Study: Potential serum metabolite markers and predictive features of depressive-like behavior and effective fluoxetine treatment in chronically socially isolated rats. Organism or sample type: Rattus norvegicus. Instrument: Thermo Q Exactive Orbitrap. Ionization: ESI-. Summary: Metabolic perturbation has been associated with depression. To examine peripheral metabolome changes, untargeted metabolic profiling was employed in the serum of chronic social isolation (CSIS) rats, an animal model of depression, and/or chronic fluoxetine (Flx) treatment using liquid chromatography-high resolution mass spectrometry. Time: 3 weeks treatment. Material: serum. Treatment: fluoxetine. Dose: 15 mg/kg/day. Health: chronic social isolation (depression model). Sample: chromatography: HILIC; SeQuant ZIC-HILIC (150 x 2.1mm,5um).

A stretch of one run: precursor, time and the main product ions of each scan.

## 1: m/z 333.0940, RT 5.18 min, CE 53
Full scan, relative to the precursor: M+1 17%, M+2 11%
91.977 86
109.043 94
201.878 94
246.986 100
254.843 97
281.913 86

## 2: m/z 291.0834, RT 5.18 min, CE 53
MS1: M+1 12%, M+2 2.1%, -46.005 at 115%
53.675 65
55.011 78
63.491 82
69.216 82
88.122 81
126.179 94
133.213 82
150.248 79
164.945 97
223.493 84
225.430 100
260.548 89

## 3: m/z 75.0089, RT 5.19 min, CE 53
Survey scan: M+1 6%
52.731 26
62.077 26
67.234 28
75.009 100

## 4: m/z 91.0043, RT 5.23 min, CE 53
63.668 100

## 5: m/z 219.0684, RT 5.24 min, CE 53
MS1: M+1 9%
56.980 13
89.025 24
91.975 28
115.022 91
129.038 22
219.069 100

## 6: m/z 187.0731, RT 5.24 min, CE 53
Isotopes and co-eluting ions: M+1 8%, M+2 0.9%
52.980 34
58.030 61
91.976 46
108.047 100
145.062 50

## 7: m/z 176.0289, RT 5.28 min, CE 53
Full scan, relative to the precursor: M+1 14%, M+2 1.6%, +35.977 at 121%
61.594 25
61.621 25
77.427 22
80.660 22
87.009 99
88.013 100
95.800 23
105.061 29
115.424 24
143.555 29
149.648 28
160.674 29

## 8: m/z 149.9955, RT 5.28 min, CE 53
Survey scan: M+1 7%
68.079 29
75.058 32
106.006 38
149.996 100

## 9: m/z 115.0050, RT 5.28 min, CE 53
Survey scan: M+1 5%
53.200 74
54.730 70
63.103 70
74.781 82
77.062 74
80.523 83
91.973 100
106.879 87

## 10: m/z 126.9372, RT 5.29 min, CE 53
62.342 68
73.865 66
81.425 68
82.947 100
84.444 81
95.212 84
97.039 71

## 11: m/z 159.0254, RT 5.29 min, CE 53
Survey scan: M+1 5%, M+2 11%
60.355 79
63.692 99
69.740 86
75.560 80
79.299 95
82.109 91
83.772 100
83.864 91

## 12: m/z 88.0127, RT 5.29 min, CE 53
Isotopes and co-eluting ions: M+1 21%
53.390 64
56.993 77
59.999 83
60.183 100

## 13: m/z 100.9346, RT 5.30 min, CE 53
51.934 51
97.557 60
100.934 100

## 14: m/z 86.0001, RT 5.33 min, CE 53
53.537 15
54.841 17
56.984 17
57.292 18
64.341 21
86.000 100

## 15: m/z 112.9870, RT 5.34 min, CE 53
68.996 100
69.035 49
88.085 10
91.976 12

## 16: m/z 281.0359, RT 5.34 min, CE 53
53.682 86
65.545 86
110.701 100

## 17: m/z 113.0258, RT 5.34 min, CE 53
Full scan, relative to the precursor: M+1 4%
68.996 100
69.035 91
91.974 45
113.026 36

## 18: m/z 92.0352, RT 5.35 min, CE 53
52.050 20
65.784 18
92.035 100

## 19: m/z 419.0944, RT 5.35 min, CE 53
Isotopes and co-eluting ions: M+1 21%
54.953 49
57.078 50
70.998 59
87.009 84
91.973 100
91.977 76
126.135 61
129.076 59
169.194 60
201.927 59
298.231 59
332.843 75

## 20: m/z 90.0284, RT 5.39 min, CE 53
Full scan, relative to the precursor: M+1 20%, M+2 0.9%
58.600 3
64.706 2
67.488 2
72.017 3
74.519 2
90.028 100

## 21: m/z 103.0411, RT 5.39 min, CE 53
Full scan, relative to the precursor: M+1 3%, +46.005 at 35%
57.034 94
59.014 34
64.982 29
91.976 54
103.041 100

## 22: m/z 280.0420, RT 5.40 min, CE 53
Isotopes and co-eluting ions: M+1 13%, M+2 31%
52.160 83
54.263 70
57.139 69
60.735 72
62.704 72
69.617 70
74.650 77
82.416 74
88.669 100
91.885 98
133.062 92
138.945 98
262.343 94

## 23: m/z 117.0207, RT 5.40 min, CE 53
60.011 15
73.030 69
91.976 34
99.927 100
117.021 22

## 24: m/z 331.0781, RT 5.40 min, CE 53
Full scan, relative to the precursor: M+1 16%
87.009 100
245.056 72
281.773 70
288.822 64

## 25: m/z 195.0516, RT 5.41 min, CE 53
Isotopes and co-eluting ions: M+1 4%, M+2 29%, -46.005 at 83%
51.601 80
59.701 81
75.904 90
88.542 83
91.745 81
96.771 84
122.832 86
129.432 100
134.014 88

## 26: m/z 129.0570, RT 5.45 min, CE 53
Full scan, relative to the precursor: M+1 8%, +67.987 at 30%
54.237 70
56.097 65
58.857 69
90.119 100
91.978 92
104.654 80

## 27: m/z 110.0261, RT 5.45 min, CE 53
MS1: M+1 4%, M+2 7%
63.032 28
81.022 40
82.030 100
110.026 85

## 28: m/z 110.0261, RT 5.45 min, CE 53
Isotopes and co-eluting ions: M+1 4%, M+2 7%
62.577 79
67.540 75
68.110 74
69.758 75
91.977 100

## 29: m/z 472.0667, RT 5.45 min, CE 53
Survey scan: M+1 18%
77.023 53
91.975 78
148.042 100
183.821 62
218.098 75
362.944 71
442.038 67

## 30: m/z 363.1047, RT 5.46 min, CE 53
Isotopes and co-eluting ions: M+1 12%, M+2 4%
65.205 51
71.534 56
73.249 58
74.129 53
91.973 100
195.072 58
208.359 72

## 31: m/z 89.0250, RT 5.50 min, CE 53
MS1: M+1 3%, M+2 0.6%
71.014 2
87.009 2
89.025 100

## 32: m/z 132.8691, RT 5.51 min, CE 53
70.001 17
91.976 24
132.869 100

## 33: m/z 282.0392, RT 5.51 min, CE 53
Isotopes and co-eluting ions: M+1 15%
54.138 28
89.219 37
89.634 32
91.717 39
91.975 100
116.496 36
120.637 34
222.891 37

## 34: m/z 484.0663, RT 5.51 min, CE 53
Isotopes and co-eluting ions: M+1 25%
73.041 34
89.886 35
159.034 41
160.042 100
193.054 41
222.784 35
312.263 39
314.969 37
325.886 37

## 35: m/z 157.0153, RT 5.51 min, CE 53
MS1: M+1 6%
55.950 52
69.035 75
75.126 58
89.132 59
103.489 100
133.733 57

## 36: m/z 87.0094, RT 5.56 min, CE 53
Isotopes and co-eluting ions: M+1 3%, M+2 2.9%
54.187 6
54.528 7
57.818 7
59.014 9
76.500 10
87.009 100

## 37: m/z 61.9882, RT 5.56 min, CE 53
61.988 100

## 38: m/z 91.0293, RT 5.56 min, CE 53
51.465 15
85.923 19
91.029 100

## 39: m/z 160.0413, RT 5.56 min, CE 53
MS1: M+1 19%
66.985 10
74.990 9
131.039 15
160.041 100

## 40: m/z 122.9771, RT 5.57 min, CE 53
50.742 5
54.782 5
75.778 5
79.352 6
79.958 100
82.484 6
94.982 29
122.977 25
